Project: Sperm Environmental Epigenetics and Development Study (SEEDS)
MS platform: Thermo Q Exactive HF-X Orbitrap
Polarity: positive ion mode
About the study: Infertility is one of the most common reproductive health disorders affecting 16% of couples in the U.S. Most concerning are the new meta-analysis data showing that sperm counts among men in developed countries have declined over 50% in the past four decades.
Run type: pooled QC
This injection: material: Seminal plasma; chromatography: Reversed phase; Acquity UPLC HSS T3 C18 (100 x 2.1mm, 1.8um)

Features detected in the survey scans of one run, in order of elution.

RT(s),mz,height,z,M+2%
95,248.7819,2.3e6,-,-
95,597.1406,2.1e6,-,-
95,281.0510,1.4e6,-,-
95,79.0543,1.1e6,-,-
95,391.6230,1.0e6,-,-
96,182.0667,1.5e7,1,-
96,136.0779,1.2e7,-,-
96,136.0794,7.9e6,-,-
96,182.1255,5.7e6,-,-
96,266.0334,3.1e6,-,-
96,282.0058,2.8e6,-,-
96,101.0234,2.2e6,-,-
96,166.0862,2.0e6,-,-
96,115.0391,1.6e6,-,-
96,190.1074,1.2e6,-,-
98,239.1002,8.2e6,-,-
98,261.1444,1.7e6,-,-
98,290.1596,1.6e6,-,-
98,332.1215,1.5e6,-,-
98,375.1509,1.1e6,-,-
99,73.0649,1.1e7,-,-
99,84.9598,8.4e6,-,-
99,163.9767,8.3e6,-,-
99,254.7853,7.2e6,3,-
99,116.9860,4.4e6,-,-
99,381.6744,3.9e6,2,-
99,167.9716,2.4e6,-,-
99,173.0290,1.7e6,-,-
99,108.9584,1.5e6,-,-
99,111.0234,1.3e6,-,-
99,187.0082,1.2e6,-,-
99,99.0440,1.1e6,-,-
99,135.9455,1.1e6,-,-
99,152.9694,9.4e5,-,-
99,130.9820,9.4e5,-,-
100,113.0335,1.2e7,-,-
100,373.1353,1.1e7,1,-
100,150.9690,1.1e7,-,-
100,120.9809,1.0e7,-,-
100,132.9584,9.4e6,-,-
100,136.9533,9.2e6,-,-
100,149.9611,6.6e6,-,-
100,241.1546,5.6e6,1,-
100,244.0791,5.2e6,-,-
100,98.9842,4.6e6,-,-
100,256.4296,4.2e6,-,-
100,159.0133,3.7e6,-,-
100,90.9478,3.7e6,-,-
100,134.9966,3.1e6,-,-
100,140.0683,3.0e6,-,-
100,129.0183,3.0e6,-,-
100,104.9634,2.6e6,-,-
100,144.9976,2.6e6,-,-
100,148.9759,2.5e6,-,-
100,172.9925,2.2e6,-,-
100,392.1269,2.0e6,-,-
100,203.0527,1.9e6,-,-
100,177.9563,1.8e6,-,-
100,181.9874,1.7e6,-,-
100,164.9482,1.6e6,-,-
100,191.9722,1.5e6,-,-
100,149.0027,1.1e6,-,-
100,176.9845,1.1e6,-,-
100,83.0216,9.3e5,-,-
100,122.9739,9.2e5,-,-
100,125.9611,9.0e5,-,-
100,147.1129,8.7e5,-,-
102,200.1282,1.7e7,-,-
102,203.2231,9.1e6,1,-
102,215.0162,7.9e6,-,-
102,360.2002,6.2e6,2,-
102,329.0291,5.7e6,-,-
102,345.0015,5.5e6,-,-
102,322.0767,4.3e6,-,-
102,344.0587,4.3e6,-,-
102,376.1584,3.5e6,2,-
102,284.0739,3.3e6,-,-
102,213.1233,2.7e6,-,-
102,129.1387,1.8e6,-,-
102,356.6540,1.5e6,-,-
102,192.1020,1.3e6,-,-
102,112.1122,1.0e6,-,-
102,148.0605,1.0e6,-,-
102,100.0757,8.8e5,-,-
103,443.2066,1.8e7,2,-
103,230.1863,1.8e7,-,-
103,96.0080,1.7e7,-,-
103,115.0390,1.6e7,-,-
103,508.1201,1.2e7,2,-
103,489.1465,1.2e7,-,-
103,386.0848,1.2e7,2,-
103,114.0317,9.2e6,-,-
103,511.1285,7.7e6,1,-
103,97.0285,6.8e6,-,-
103,133.0496,6.6e6,-,-
103,295.8068,6.2e6,3,-
103,95.0240,5.4e6,-,-
103,395.1173,4.8e6,-,-
103,542.0581,4.7e6,-,-
103,543.0662,3.7e6,-,-
103,368.1563,3.5e6,-,-
103,268.0559,1.9e6,-,-
103,283.0326,1.3e6,-,-
104,233.1131,2.3e7,-,-
104,273.6476,4.5e6,-,-
104,260.1604,3.8e6,-,-
104,187.1078,1.7e6,-,-
104,262.1284,1.4e6,-,-
105,182.0673,1.2e7,-,-
105,132.1974,8.2e6,-,-
105,132.0748,6.5e6,-,-
105,87.0935,6.5e6,-,-
105,132.1081,6.3e6,-,-
105,132.1143,5.7e6,-,-
105,115.0754,5.1e6,-,-
105,70.0733,2.1e6,-,-
105,114.0914,1.5e6,-,-
105,97.0649,1.0e6,-,-
106,470.1858,1.8e7,1,-
106,132.1120,9.5e6,-,-
106,132.0920,8.8e6,-,-
106,365.6134,1.0e6,-,-
108,139.0026,7.5e6,-,-
108,132.1301,6.7e6,-,-
108,344.1734,2.1e6,-,-
108,453.1715,2.0e6,-,-
108,326.1233,9.0e5,-,-
109,243.5790,3.6e6,-,-
109,86.0914,2.8e6,-,-
109,234.1084,2.2e6,-,-
109,251.5651,2.1e6,-,-
109,135.0109,2.0e6,-,-
109,344.1337,1.7e6,-,-
110,132.9582,7.0e6,-,-
110,331.1610,5.3e6,-,-
110,98.9842,3.9e6,-,-
110,134.9966,2.5e6,-,-
110,148.9759,2.1e6,-,-
110,144.1019,9.7e5,-,-
112,139.0027,2.6e7,-,-
112,240.1090,2.4e7,-,-
112,377.9263,2.3e7,-,-
112,378.1770,1.6e7,-,-
112,157.0133,1.4e7,-,-
112,154.0476,1.3e7,-,-
112,118.1227,1.1e7,-,-
112,197.0057,1.0e7,-,-
112,503.5663,7.6e6,3,-
112,132.0659,6.9e6,-,-
112,111.0078,6.9e6,-,-
112,90.0550,4.5e6,-,-
112,359.1560,3.8e6,-,-
112,87.0441,3.4e6,-,-
112,307.0831,2.7e6,-,-
112,473.7149,1.7e6,-,-
112,274.9482,1.4e6,-,-
112,230.9812,1.0e6,-,-
113,132.1106,2.1e7,1,56
113,262.0909,1.2e7,-,-
113,132.1291,1.0e7,-,-
113,132.0065,9.9e6,-,-
113,488.2352,7.5e6,-,-
113,260.1603,3.0e6,-,-
113,129.1388,1.3e6,-,-
113,284.1125,8.9e5,-,-
115,132.0980,2.3e7,1,6
115,263.1963,1.6e7,1,-
115,132.0927,1.6e7,1,9
115,132.0910,1.3e7,1,-
115,132.0971,1.2e7,-,-
115,132.1299,1.0e7,-,-
115,87.0935,5.0e6,-,-
115,244.0790,4.4e6,1,-
115,432.2380,2.9e6,-,-
115,75.0316,2.8e6,-,-
115,317.1156,2.4e6,-,-
115,216.0542,1.9e6,-,-
115,301.1432,1.4e6,-,-
115,204.0630,1.3e6,-,-
115,347.1486,1.2e6,-,-
115,339.0975,1.0e6,-,-
115,447.2021,1.0e6,-,-
115,363.1210,8.2e5,-,-
116,166.0723,5.1e6,-,-
116,188.0543,3.7e6,-,-
116,285.1783,1.8e6,-,-
117,203.0526,2.2e6,-,-
118,176.0658,6.7e6,-,-
118,132.4840,3.2e6,-,-
118,131.7214,2.6e6,-,-
118,232.0266,1.6e6,-,-
119,120.9809,8.4e6,-,-
121,230.1134,4.8e6,-,-
121,198.0737,1.2e6,-,-
122,132.9582,7.7e6,-,-
122,338.1687,4.9e6,2,-
122,231.0975,4.4e6,-,-
122,362.8438,2.2e6,3,-
122,161.0120,1.6e6,-,-
122,253.0793,1.3e6,-,-
